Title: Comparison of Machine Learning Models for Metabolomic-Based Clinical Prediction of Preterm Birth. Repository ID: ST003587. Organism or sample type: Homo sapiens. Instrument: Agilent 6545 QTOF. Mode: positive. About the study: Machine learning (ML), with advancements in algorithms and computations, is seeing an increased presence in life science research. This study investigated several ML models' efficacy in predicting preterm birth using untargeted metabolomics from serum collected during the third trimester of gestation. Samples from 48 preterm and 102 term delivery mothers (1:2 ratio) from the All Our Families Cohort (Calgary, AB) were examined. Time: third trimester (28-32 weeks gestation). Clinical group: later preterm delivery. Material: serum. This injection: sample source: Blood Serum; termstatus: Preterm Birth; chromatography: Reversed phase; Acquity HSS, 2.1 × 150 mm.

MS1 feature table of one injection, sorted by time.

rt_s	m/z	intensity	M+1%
263	166.122	7.9e2	-
263	333.151	4.8e2	-
263	583.309	3.7e2	-
263	721.388	3.6e2	-
263	506.277	9.3e2	-
264	239.088	1.3e3	-
264	497.773	8.2e2	-
264	528.289	4.7e2	-
264	91.006	3.9e2	-
264	430.747	3.8e2	-
264	451.214	3.7e2	-
264	419.756	7.2e2	-
264	235.070	5.7e2	-
264	161.057	5.3e2	-
264	293.083	4.7e2	-
264	456.263	4.5e2	-
264	486.280	5.0e2	-
264	240.120	4.4e2	-
264	377.175	4.0e2	-
265	330.227	4.0e2	-
265	477.305	1.7e3	28
265	112.028	5.0e2	-
265	475.290	8.2e2	-
265	300.179	3.6e2	-
266	231.089	6.2e2	-
266	663.381	4.2e2	-
266	223.093	2.0e3	-
266	225.073	1.0e3	-
266	69.069	5.6e2	-
266	183.101	5.2e2	-
266	109.101	4.5e2	-
266	253.104	1.3e3	-
266	169.120	7.4e2	-
266	420.733	3.9e2	-
267	708.411	2.1e3	22
267	394.168	5.4e2	-
267	506.779	4.9e2	-
267	516.759	4.8e2	59
267	505.272	3.6e2	-
267	263.115	8.9e2	43
267	583.824	4.8e2	-
267	529.297	4.1e2	-
267	747.418	3.9e2	-
267	248.125	9.9e2	-
267	303.166	6.8e2	-
268	191.068	1.2e3	-
268	209.114	3.6e2	-
268	616.342	3.6e2	-
268	279.119	3.5e2	-
268	971.555	2.2e3	54
268	193.083	1.6e3	-
268	494.273	4.0e2	-
268	892.511	3.8e2	-
268	257.099	1.1e3	-
268	476.302	5.9e2	-
269	874.502	1.1e3	-
269	989.564	5.6e2	57
269	144.983	3.8e2	-
269	258.131	9.1e2	-
269	285.130	8.1e2	-
269	848.488	6.3e2	-
269	475.791	5.5e2	-
269	174.128	1.9e3	15
269	407.223	8.9e2	-
269	286.200	7.0e2	-
269	483.286	4.8e2	67
269	504.279	4.8e2	-
269	257.980	4.8e2	-
269	126.091	4.6e2	-
269	299.169	3.6e2	-
270	255.119	9.6e2	-
270	179.067	5.4e2	-
270	331.171	4.5e2	-
270	486.782	3.8e2	-
270	101.059	3.8e2	-
270	553.308	1.1e3	-
270	267.119	9.1e2	-
270	185.128	8.5e2	-
270	341.215	8.3e2	-
270	344.193	6.2e2	-
270	120.081	5.4e2	-
271	511.287	6.7e2	-
271	875.503	6.0e2	-
271	561.811	8.7e2	-
271	175.074	7.9e2	-
271	258.242	6.3e2	-
271	242.091	5.3e2	-
271	194.116	3.7e2	-
271	731.407	3.5e2	-
271	172.096	4.3e2	-
271	160.957	3.7e2	-
272	584.325	3.6e2	-
272	566.329	2.0e3	-
272	552.806	1.5e3	-
272	530.823	6.8e2	66
272	562.312	5.4e2	-
272	110.008	4.2e2	-
272	186.112	3.6e2	-
273	192.099	2.0e3	-
273	253.140	5.9e2	-
273	541.814	5.4e2	-
273	666.380	3.7e2	-
273	560.315	3.5e2	-
273	166.086	5.5e2	-
273	221.078	3.6e2	-
273	617.846	5.9e2	-
273	90.976	3.6e2	-
274	210.110	1.6e3	-
274	269.099	8.2e2	-
274	553.810	4.8e2	-
274	542.315	3.8e2	-
274	609.343	6.2e2	-
274	152.070	4.3e2	-
274	295.114	4.0e2	-
274	248.125	1.8e3	-
274	386.203	1.7e3	22
274	229.105	1.0e3	-
274	170.118	6.7e2	-
274	559.813	5.2e2	-
274	249.109	4.3e2	-
274	588.373	1.6e3	36
274	224.127	1.3e3	-
274	313.664	6.4e2	41
274	695.333	3.6e2	-
275	608.340	1.8e3	-
275	986.570	4.5e2	-
275	567.327	7.1e2	-
275	213.073	5.4e2	-
275	90.008	4.1e2	-
275	294.691	9.8e2	39
275	217.143	5.9e2	-
276	608.841	1.1e3	22
276	617.345	1.0e3	-
276	476.267	5.8e2	74
276	260.154	5.6e2	-
276	639.358	5.2e2	-
276	283.164	4.5e2	-
276	131.001	3.8e2	-
276	358.208	1.2e3	-
276	196.095	9.6e2	-
276	586.357	5.9e2	-
276	402.235	1.2e3	-
276	212.072	9.3e2	-
276	347.166	8.8e2	-
276	985.569	7.8e2	-
276	481.274	6.3e2	-
276	273.130	5.2e2	-
277	199.131	1.2e3	-
277	209.078	9.9e2	-
277	539.323	3.8e2	-
277	193.083	1.1e3	-
277	150.089	5.0e2	-
277	239.070	4.1e2	-
277	586.859	4.0e2	-
277	774.448	3.7e2	-
277	58.065	3.7e2	-
278	211.143	1.4e3	-
278	128.106	6.3e2	-
278	331.209	5.3e2	-
278	104.044	4.1e2	-
278	652.882	3.9e2	-
278	112.028	3.5e2	-
278	929.544	1.7e3	55
278	239.088	1.3e3	-
278	117.549	9.4e2	-
278	225.073	8.8e2	-
278	777.447	3.9e2	-
278	663.874	1.2e3	111
278	475.323	1.2e3	26
278	615.347	6.2e2	-
278	451.250	6.2e2	-
278	641.891	4.5e2	-
279	129.091	3.9e2	-
279	234.123	1.1e3	-
279	221.078	6.0e2	-
279	672.377	3.7e2	-
279	469.277	6.1e2	-
279	205.083	4.5e2	-
280	514.306	9.0e2	-
280	616.342	5.1e2	-
280	212.098	4.1e2	-
280	719.910	1.1e3	68
280	672.878	9.6e2	-
280	385.241	7.8e2	-
280	694.892	5.0e2	94
280	183.063	1.1e3	-
280	243.114	6.5e2	-
280	205.044	4.2e2	-
280	400.218	3.6e2	-
281	615.849	4.7e2	-
281	680.389	4.5e2	-
281	233.114	4.3e2	-
281	750.928	4.5e2	-
281	286.236	1.9e3	16
281	673.380	7.9e2	-
281	670.881	6.0e2	-
281	729.416	5.4e2	-
281	697.423	4.7e2	-
282	350.224	8.8e2	-
282	369.197	4.5e2	-
